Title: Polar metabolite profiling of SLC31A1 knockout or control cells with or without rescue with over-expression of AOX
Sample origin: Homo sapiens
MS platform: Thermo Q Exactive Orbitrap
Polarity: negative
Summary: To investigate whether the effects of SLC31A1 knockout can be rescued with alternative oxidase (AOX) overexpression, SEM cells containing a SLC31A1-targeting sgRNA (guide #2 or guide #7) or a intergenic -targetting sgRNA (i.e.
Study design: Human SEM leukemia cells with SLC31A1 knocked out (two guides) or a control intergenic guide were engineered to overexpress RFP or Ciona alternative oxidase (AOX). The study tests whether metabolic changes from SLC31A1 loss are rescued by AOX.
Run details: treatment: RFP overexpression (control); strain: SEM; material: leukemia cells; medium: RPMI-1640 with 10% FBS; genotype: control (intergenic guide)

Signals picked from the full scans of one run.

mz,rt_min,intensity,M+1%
145.009,8.59,8.0e5,-
439.149,8.59,5.7e5,23
439.091,8.59,3.7e5,16
383.065,8.59,3.6e5,-
165.020,8.59,3.6e5,-
145.062,8.59,3.0e5,-
419.064,8.59,2.5e5,-
422.144,8.59,2.2e5,23
349.078,8.59,1.9e5,-
84.009,8.59,1.6e5,-
390.037,8.59,1.3e5,-
215.020,8.59,1.2e5,-
457.084,8.59,1.1e5,-
198.986,8.59,1.1e5,-
380.091,8.59,1.1e5,-
438.095,8.59,1.0e5,-
445.100,8.59,1.0e5,-
405.030,8.59,1.0e5,-
153.031,8.59,9.7e4,-
224.997,8.59,8.2e4,-
420.129,8.59,8.0e4,-
273.092,8.59,7.7e4,-
451.091,8.59,7.5e4,-
260.992,8.59,7.4e4,-
250.065,8.59,7.2e4,-
402.119,8.59,7.2e4,-
225.041,8.59,7.0e4,-
325.042,8.59,6.9e4,-
364.058,8.61,4.5e5,-
664.120,8.61,4.1e5,38
381.085,8.61,2.6e5,-
448.123,8.61,9.7e4,-
242.080,8.62,6.8e5,10
461.075,8.62,6.7e5,17
318.097,8.62,5.9e5,14
256.096,8.62,3.4e5,-
263.041,8.62,3.0e5,-
197.022,8.62,2.5e5,-
139.985,8.62,1.6e5,-
163.061,8.62,1.5e5,-
371.047,8.62,1.5e5,-
115.040,8.62,1.4e5,-
142.015,8.62,1.4e5,-
217.030,8.62,1.2e5,-
166.054,8.62,1.2e5,-
229.997,8.62,1.1e5,-
387.057,8.62,1.0e5,-
173.046,8.62,9.0e4,-
159.067,8.62,8.6e4,-
418.069,8.62,7.9e4,-
109.029,8.62,7.3e4,-
384.050,8.62,7.2e4,-
358.072,8.62,6.8e4,-
460.079,8.64,1.7e5,-
171.007,8.64,9.9e5,-
88.040,8.64,7.4e5,-
292.073,8.64,5.4e5,-
363.057,8.64,3.9e5,-
91.022,8.64,3.8e5,-
223.046,8.64,3.1e5,-
92.048,8.64,2.2e5,-
116.983,8.64,1.5e5,-
309.083,8.64,1.3e5,-
381.049,8.64,1.0e5,-
293.176,8.64,8.7e4,-
361.041,8.64,7.7e4,-
331.556,8.64,6.9e4,-
257.982,8.66,3.0e5,-
373.078,8.67,4.5e5,-
353.993,8.67,4.2e5,11
76.970,8.67,4.0e5,-
139.023,8.67,4.0e5,-
110.025,8.67,2.5e5,-
219.176,8.67,2.5e5,-
389.035,8.67,1.9e5,-
294.070,8.67,1.8e5,-
232.984,8.67,1.7e5,-
318.052,8.67,1.7e5,-
126.020,8.67,1.5e5,-
331.050,8.67,1.5e5,-
100.040,8.67,1.5e5,-
407.064,8.67,1.3e5,-
263.002,8.67,1.0e5,-
413.095,8.67,9.9e4,-
372.032,8.67,9.1e4,-
465.069,8.67,8.7e4,-
343.029,8.67,8.6e4,-
251.078,8.67,7.5e4,-
234.981,8.67,7.1e4,-
615.185,8.67,7.0e4,-
384.069,8.67,6.6e4,-
348.063,8.69,8.6e5,-
319.049,8.69,6.6e5,-
112.988,8.69,1.1e6,-
218.031,8.69,7.2e5,-
432.128,8.69,5.8e5,19
88.988,8.69,3.0e5,-
145.051,8.69,2.0e5,-
619.100,8.69,1.9e5,20
361.023,8.69,1.7e5,-
